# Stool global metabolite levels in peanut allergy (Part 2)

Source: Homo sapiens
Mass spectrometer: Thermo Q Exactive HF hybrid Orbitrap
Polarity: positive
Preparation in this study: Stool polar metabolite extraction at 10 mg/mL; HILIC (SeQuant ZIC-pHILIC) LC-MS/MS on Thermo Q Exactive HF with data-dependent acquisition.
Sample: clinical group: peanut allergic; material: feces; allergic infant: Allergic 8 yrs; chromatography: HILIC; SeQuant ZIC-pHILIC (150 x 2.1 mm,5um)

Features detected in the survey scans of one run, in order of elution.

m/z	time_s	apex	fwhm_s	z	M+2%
203.2226	657	1.1e5	13	-	-
329.0050	657	1.0e5	8	-	-
358.1596	657	1.0e5	13	-	-
118.0797	658	5.9e5	16	-	-
329.1689	658	5.7e5	15	-	-
150.0764	658	2.8e5	11	-	-
493.2791	658	2.6e5	55	1	-
361.2059	658	2.4e5	15	-	-
311.1443	658	2.3e5	12	-	-
268.1637	658	2.2e5	17	-	-
268.1665	658	2.0e5	22	-	-
120.0190	658	1.9e5	13	-	-
152.1285	658	1.9e5	21	-	-
120.1138	658	1.8e5	16	-	-
112.0874	658	1.8e5	6	-	-
311.1477	658	1.7e5	12	-	-
155.6504	658	1.3e5	13	-	-
165.0504	658	1.2e5	10	-	-
209.0923	658	1.2e5	6	-	-
156.5051	658	1.1e5	7	-	-
75.0641	658	1.1e5	13	-	-
365.1572	658	1.1e5	7	-	-
100.1127	658	1.1e5	7	-	-
119.0902	658	1.0e5	18	-	-
333.1262	658	1.0e5	8	-	-
354.2871	658	1.0e5	12	-	-
226.0719	659	5.3e5	13	1	-
164.0851	659	3.9e5	16	-	-
139.0182	659	2.4e5	31	-	-
161.0924	659	2.3e5	15	-	-
171.1496	659	2.1e5	34	-	-
375.2256	659	2.0e5	16	-	-
264.1091	659	1.8e5	24	-	-
200.0673	659	1.7e5	8	-	-
85.0292	659	1.5e5	10	-	-
249.1455	659	1.3e5	17	-	-
192.0870	659	1.3e5	15	-	-
234.1077	659	1.1e5	7	-	-
214.1195	659	1.1e5	21	-	-
329.1721	661	4.9e5	16	1	-
